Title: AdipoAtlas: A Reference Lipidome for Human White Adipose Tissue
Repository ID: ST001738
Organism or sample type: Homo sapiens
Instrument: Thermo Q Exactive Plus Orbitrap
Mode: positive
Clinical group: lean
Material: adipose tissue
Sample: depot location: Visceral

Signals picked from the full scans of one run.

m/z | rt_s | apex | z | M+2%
158.154 | 908 | 7.6e5 | - | -
109.065 | 908 | 6.1e5 | - | -
102.092 | 908 | 2.4e6 | - | -
215.089 | 908 | 1.4e6 | - | -
407.328 | 908 | 1.3e6 | - | -
159.030 | 908 | 8.1e5 | - | -
177.055 | 909 | 2.0e6 | - | -
103.956 | 909 | 1.3e6 | - | -
149.023 | 909 | 1.8e6 | - | -
159.011 | 909 | 1.7e6 | - | -
214.095 | 909 | 1.1e6 | - | -
698.498 | 909 | 5.9e5 | 1 | 18
226.951 | 910 | 2.3e6 | - | -
214.084 | 910 | 1.3e6 | - | -
417.368 | 910 | 8.1e5 | 1 | -
415.357 | 911 | 8.6e5 | - | -
416.365 | 912 | 2.5e6 | - | -
102.092 | 912 | 2.3e6 | - | -
439.350 | 912 | 9.0e5 | - | -
226.951 | 912 | 2.3e6 | - | -
114.092 | 912 | 1.3e6 | - | -
164.013 | 912 | 1.0e6 | - | -
621.524 | 912 | 6.0e5 | - | -
141.000 | 913 | 3.6e6 | - | -
730.538 | 914 | 5.2e6 | 1 | 12
438.347 | 914 | 2.6e6 | - | -
454.321 | 914 | 7.2e5 | 1 | -
223.096 | 915 | 1.1e6 | - | -
141.000 | 915 | 4.1e6 | - | -
214.095 | 915 | 1.3e6 | - | -
105.954 | 915 | 6.2e5 | - | -
677.559 | 916 | 8.0e5 | 1 | 13
158.964 | 916 | 6.3e5 | - | -
103.956 | 917 | 1.4e6 | - | -
252.045 | 917 | 5.8e5 | - | -
214.085 | 918 | 1.3e6 | - | -
159.011 | 919 | 1.6e6 | - | -
114.092 | 920 | 1.4e6 | - | -
752.520 | 920 | 6.1e5 | 1 | -
102.092 | 920 | 2.6e6 | - | -
218.129 | 920 | 6.5e5 | 1 | -
214.084 | 921 | 1.4e6 | - | -
223.096 | 921 | 1.1e6 | - | -
214.085 | 922 | 1.4e6 | - | -
105.954 | 922 | 6.0e5 | - | -
536.165 | 923 | 1.2e6 | 1 | 26
141.000 | 925 | 4.3e6 | - | -
149.023 | 925 | 1.9e6 | - | -
159.011 | 925 | 1.6e6 | - | -
711.541 | 926 | 3.3e6 | 1 | 10
184.073 | 926 | 8.5e5 | - | -
102.092 | 926 | 3.1e6 | 1 | -
828.551 | 926 | 1.2e6 | 1 | -
778.535 | 926 | 1.0e6 | - | -
502.447 | 926 | 6.0e5 | - | -
690.562 | 928 | 5.1e6 | 1 | 5
507.402 | 928 | 2.8e6 | 1 | 6
808.575 | 928 | 9.6e5 | - | -
467.410 | 928 | 9.0e5 | 1 | -
523.376 | 928 | 6.8e5 | 1 | -
159.030 | 928 | 8.5e5 | - | -
102.092 | 930 | 2.7e6 | - | -
214.095 | 931 | 1.1e6 | - | -
114.092 | 932 | 1.4e6 | - | -
226.951 | 934 | 2.0e6 | - | -
159.011 | 934 | 1.6e6 | - | -
102.092 | 935 | 1.9e6 | - | -
493.425 | 935 | 6.2e5 | 1 | -
533.418 | 936 | 3.0e6 | 1 | 7
528.462 | 936 | 1.1e6 | 1 | -
549.392 | 936 | 7.9e5 | - | -
692.522 | 936 | 7.3e5 | 1 | 10
214.095 | 937 | 1.2e6 | - | -
102.092 | 938 | 2.8e6 | - | -
802.535 | 938 | 1.6e6 | 1 | -
494.493 | 938 | 8.7e5 | 1 | -
403.357 | 939 | 7.9e5 | 1 | -
516.475 | 939 | 6.1e5 | - | -
159.011 | 939 | 1.6e6 | - | -
223.096 | 940 | 1.1e6 | - | -
214.096 | 940 | 1.0e6 | - | -
872.539 | 942 | 6.1e5 | 1 | -
804.551 | 942 | 1.6e6 | - | -
718.538 | 942 | 1.3e6 | - | -
1215.747 | 942 | 1.0e6 | - | -
660.516 | 942 | 9.7e5 | 1 | -
102.092 | 944 | 2.3e6 | - | -
114.092 | 944 | 1.3e6 | - | -
1199.773 | 944 | 1.2e6 | 1 | 35
431.383 | 944 | 1.0e6 | - | -
805.555 | 944 | 8.2e5 | - | -
1216.751 | 944 | 7.7e5 | 1 | 22
226.951 | 945 | 2.0e6 | - | -
1194.818 | 945 | 2.8e6 | 1 | 36
544.457 | 945 | 8.5e5 | - | -
159.011 | 946 | 1.6e6 | - | -
223.096 | 947 | 1.1e6 | - | -
103.956 | 947 | 1.3e6 | - | -
149.023 | 948 | 1.9e6 | - | -
719.569 | 948 | 8.6e5 | 1 | 14
